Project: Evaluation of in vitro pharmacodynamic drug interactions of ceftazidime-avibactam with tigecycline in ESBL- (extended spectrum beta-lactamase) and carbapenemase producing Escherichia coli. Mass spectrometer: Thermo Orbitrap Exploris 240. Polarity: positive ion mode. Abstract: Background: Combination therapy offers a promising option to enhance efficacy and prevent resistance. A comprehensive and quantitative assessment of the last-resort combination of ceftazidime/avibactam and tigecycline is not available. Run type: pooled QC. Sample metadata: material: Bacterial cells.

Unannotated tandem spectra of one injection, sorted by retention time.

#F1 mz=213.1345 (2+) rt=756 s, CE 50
m/z;Rel. Int.
56.050;4
58.065;2
60.055;9
69.070;3
70.065;22
71.049;1
72.081;3
81.045;2
82.052;1
83.060;23
86.096;27
93.045;12
110.071;100
111.075;2
112.087;2
114.055;1
115.087;2
116.071;7
121.040;2
130.098;2
156.113;4
158.093;4
175.119;22
178.134;2
223.156;1
228.404;2
271.176;2
288.203;11

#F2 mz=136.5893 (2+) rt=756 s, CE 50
m/z;Rel. Int.
50.459;3
57.428;3
60.055;13
70.065;100
91.054;10
100.778;3
101.379;3
111.095;3
116.070;8
119.050;3
130.098;4
175.119;18
228.396;11
228.428;36
249.140;3

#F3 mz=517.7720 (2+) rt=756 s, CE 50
m/z;Rel. Int.
115.087;35
127.087;48
129.102;59
129.562;23
129.848;27
130.087;47
147.113;59
155.081;26
171.076;46
209.095;29
215.733;33
228.405;40
244.166;62
301.188;58
308.135;64
351.180;27
352.026;23
368.205;66
396.194;28
517.770;39
566.269;100
706.356;63
763.390;37
791.374;45

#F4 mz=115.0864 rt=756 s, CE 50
m/z;Rel. Int.
41.451;2
49.887;3
56.376;3
70.065;100
78.773;3
110.421;3
115.086;8

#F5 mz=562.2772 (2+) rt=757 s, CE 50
m/z;Rel. Int.
117.066;14
120.715;17
141.822;15
145.063;14
155.082;17
228.407;100
228.439;31
754.377;17
811.405;28

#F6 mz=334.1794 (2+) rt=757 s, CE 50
m/z;Rel. Int.
84.081;22
86.060;16
89.548;13
90.404;11
118.111;11
127.086;83
155.082;15
171.077;13
175.118;17
185.996;13
211.323;11
211.710;11
213.212;11
228.410;100
513.278;33
604.022;13
662.200;11

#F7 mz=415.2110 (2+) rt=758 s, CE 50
m/z;Rel. Int.
102.055;30
126.056;40
127.087;53
129.102;37
154.050;30
160.608;27
171.077;32
189.088;42
201.773;27
213.828;32
224.018;33
225.161;30
228.401;100
228.433;90
265.370;27
798.816;33

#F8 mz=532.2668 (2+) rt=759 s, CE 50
m/z;Rel. Int.
116.563;44
143.081;51
155.082;46
171.077;100
228.402;93
228.429;73
240.095;52
353.816;39
361.701;76
390.305;45
554.297;99
625.346;48
779.405;94

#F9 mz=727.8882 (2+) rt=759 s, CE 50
m/z;Rel. Int.
153.105;8
154.236;7
171.076;13
228.417;100
360.961;8
408.262;8
420.341;9
432.341;8
727.888;60

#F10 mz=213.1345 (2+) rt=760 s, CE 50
m/z;Rel. Int.
56.049;3
60.056;8
68.049;1
69.070;3
70.065;20
72.081;2
81.045;2
82.053;1
83.060;21
86.096;27
93.045;13
95.061;2
110.071;100
111.075;3
112.087;2
115.087;2
116.071;9
121.040;3
130.097;3
156.113;4
158.093;4
175.119;22
178.134;2
213.134;2
228.418;7
253.165;1
271.176;3
288.203;14

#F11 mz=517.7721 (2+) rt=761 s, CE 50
m/z;Rel. Int.
110.480;14
127.560;15
130.087;21
147.114;18
176.624;15
218.151;17
228.409;100
367.965;16

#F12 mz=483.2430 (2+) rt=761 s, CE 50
m/z;Rel. Int.
103.584;36
111.300;41
120.217;40
127.087;77
132.484;40
141.103;74
172.305;41
228.408;100
297.450;36
310.647;47
527.034;47
631.910;40
653.336;64
654.338;48
724.373;77

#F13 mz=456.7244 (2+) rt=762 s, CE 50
m/z;Rel. Int.
106.483;9
127.087;15
187.108;17
228.399;66
228.432;100
291.000;11
310.658;11

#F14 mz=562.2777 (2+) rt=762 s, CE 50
m/z;Rel. Int.
143.957;15
228.418;100
350.391;12
620.633;15
681.967;13

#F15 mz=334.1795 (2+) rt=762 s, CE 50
m/z;Rel. Int.
72.982;14
84.081;65
85.084;24
86.060;26
88.194;14
94.962;15
127.087;100
129.102;49
130.106;45
155.082;28
175.119;27
228.402;54
228.433;48
274.875;16
389.203;15
406.289;16
484.037;16
496.252;23
513.277;63

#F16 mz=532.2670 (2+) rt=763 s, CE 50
m/z;Rel. Int.
116.874;9
127.087;21
143.082;13
155.082;10
169.097;9
228.395;20
228.427;100
259.290;10
287.018;10
308.571;9
313.431;10
343.318;9
554.303;17
722.387;21

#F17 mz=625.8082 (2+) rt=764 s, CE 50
m/z;Rel. Int.
159.709;17
195.341;17
228.376;28
228.425;100
283.141;17
468.308;14
1246.000;17

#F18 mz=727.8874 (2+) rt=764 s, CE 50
m/z;Rel. Int.
152.235;19
171.075;31
184.137;20
192.225;20
213.881;22
228.420;79
502.846;23
727.892;100

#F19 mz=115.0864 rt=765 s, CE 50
m/z;Rel. Int.
46.104;3
70.065;100
77.832;3
88.089;3
115.087;10

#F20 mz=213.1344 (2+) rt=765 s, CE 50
m/z;Rel. Int.
56.049;3
58.065;1
60.056;7
69.070;2
70.065;19
72.081;2
82.052;2
83.060;19
86.096;28
93.045;12
95.060;2
110.071;100
111.075;3
112.087;1
115.086;2
116.070;8
121.040;2
130.097;2
139.123;1
156.113;3
157.109;1
158.093;4
175.119;19
213.132;2
223.155;1
228.418;9
271.177;3
288.203;13

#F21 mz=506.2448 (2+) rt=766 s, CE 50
m/z;Rel. Int.
109.862;29
112.550;32
118.879;28
134.071;46
180.077;43
215.787;25
228.403;100
228.434;80
423.039;28
707.838;31

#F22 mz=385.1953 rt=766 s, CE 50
m/z;Rel. Int.
56.037;14
65.965;15
70.065;100
240.995;15

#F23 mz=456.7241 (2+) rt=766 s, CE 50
m/z;Rel. Int.
106.761;27
131.811;18
187.108;26
228.412;100
228.460;32
318.617;25
417.525;19
813.998;23

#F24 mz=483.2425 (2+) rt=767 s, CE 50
m/z;Rel. Int.
127.087;45
131.270;22
135.409;20
185.862;21
190.749;22
228.417;100
389.877;20
613.867;27
638.189;23
653.339;29
794.308;23
809.545;24

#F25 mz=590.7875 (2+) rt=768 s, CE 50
m/z;Rel. Int.
228.410;100
228.440;31
245.420;14
286.884;14
488.226;14
882.191;17
882.440;15

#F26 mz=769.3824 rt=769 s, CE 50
m/z;Rel. Int.
84.081;61
105.001;43
127.087;100
301.186;48
518.222;48
597.332;62
690.507;46
769.383;65

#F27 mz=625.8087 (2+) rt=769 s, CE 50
m/z;Rel. Int.
146.724;11
155.083;16
227.511;11
228.417;100
281.531;11
603.813;15
803.081;12

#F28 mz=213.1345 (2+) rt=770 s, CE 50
m/z;Rel. Int.
56.049;4
58.065;6
60.056;5
69.070;3
70.065;25
72.081;4
81.044;2
83.060;22
86.096;29
93.045;10
110.071;100
111.075;3
112.087;3
116.071;7
119.960;2
139.122;3
156.113;4
158.092;4
167.117;3
175.068;3
175.119;22
228.416;8
271.175;3
288.202;13

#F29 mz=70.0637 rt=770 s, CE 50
m/z;Rel. Int.
43.054;1
68.049;1
70.065;100

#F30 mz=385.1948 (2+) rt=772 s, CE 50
m/z;Rel. Int.
84.081;49
86.305;33
94.977;42
128.604;36
130.193;33
142.747;32
228.412;100
257.352;32
304.074;36
413.125;40

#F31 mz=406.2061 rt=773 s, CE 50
m/z;Rel. Int.
70.065;100
84.081;19
127.087;14
129.103;12

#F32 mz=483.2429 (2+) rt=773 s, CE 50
m/z;Rel. Int.
129.579;16
154.889;14
228.411;100
256.320;16

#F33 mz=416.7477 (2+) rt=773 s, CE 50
m/z;Rel. Int.
132.277;21
173.128;98
203.174;20
228.420;100
295.794;19
311.335;19
311.381;27
312.978;20
516.404;20
632.373;28

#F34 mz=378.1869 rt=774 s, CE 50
m/z;Rel. Int.
70.065;100
84.045;7
93.002;7
217.118;31

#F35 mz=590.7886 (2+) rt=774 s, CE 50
m/z;Rel. Int.
127.086;15
135.314;15
145.907;17
228.400;58
228.432;100
246.585;14

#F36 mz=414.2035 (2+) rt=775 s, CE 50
m/z;Rel. Int.
112.087;14
127.087;25
147.113;19
178.709;13
228.418;100
244.166;32
495.584;15
642.450;14
757.920;15

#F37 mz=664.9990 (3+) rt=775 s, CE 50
m/z;Rel. Int.
207.901;19
228.354;26
228.418;100
228.467;17
650.347;25
921.992;18
1302.388;19
1619.466;20
1625.294;21

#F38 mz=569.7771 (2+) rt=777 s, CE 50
m/z;Rel. Int.
138.060;11
228.417;100
308.968;12
357.137;12
456.212;12
621.900;11
1020.585;12
1040.200;12

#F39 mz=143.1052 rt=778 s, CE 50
m/z;Rel. Int.
55.054;44
65.061;50
70.065;100
86.096;71
112.087;53

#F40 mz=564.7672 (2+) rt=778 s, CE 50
m/z;Rel. Int.
133.676;7
138.488;10
185.212;8
228.412;100
303.387;8

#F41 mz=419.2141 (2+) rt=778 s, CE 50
m/z;Rel. Int.
107.259;12
203.146;12
208.350;12
228.397;44
228.429;100
233.701;11
239.612;11
319.650;12

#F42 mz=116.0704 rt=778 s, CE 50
m/z;Rel. Int.
70.065;100
116.070;21

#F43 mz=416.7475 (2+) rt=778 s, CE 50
m/z;Rel. Int.
88.889;22
93.680;21
127.112;20
151.288;28
228.412;100
228.438;32
428.122;20

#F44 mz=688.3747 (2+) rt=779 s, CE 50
m/z;Rel. Int.
154.180;25
160.067;22
160.251;26
196.714;23
221.309;25
228.404;100
228.435;59
286.921;28
361.322;23
383.155;21
688.383;29

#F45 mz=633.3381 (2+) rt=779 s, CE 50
m/z;Rel. Int.
148.327;22
181.323;17
228.339;18
228.404;100
228.452;59
228.502;22
260.483;18
505.820;20

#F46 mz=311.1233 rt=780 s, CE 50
m/z;Rel. Int.
58.065;18
75.065;19
84.081;100
110.071;38

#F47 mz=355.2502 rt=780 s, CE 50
m/z;Rel. Int.
86.812;9
89.826;9
211.162;10
228.423;100

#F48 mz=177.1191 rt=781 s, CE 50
m/z;Rel. Int.
60.056;43
61.053;4
61.059;5
70.065;100
71.068;33
72.066;3
72.072;13
72.081;4
112.087;2
117.074;5
118.075;16
130.085;1
130.097;3
132.102;5
160.097;4

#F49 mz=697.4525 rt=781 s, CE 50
m/z;Rel. Int.
110.941;37
175.120;100
176.121;48
192.056;41

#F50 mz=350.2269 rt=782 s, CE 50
m/z;Rel. Int.
70.065;100
175.118;41
176.123;67
181.106;37

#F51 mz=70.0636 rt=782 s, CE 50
m/z;Rel. Int.
43.054;1
68.049;1
70.065;100
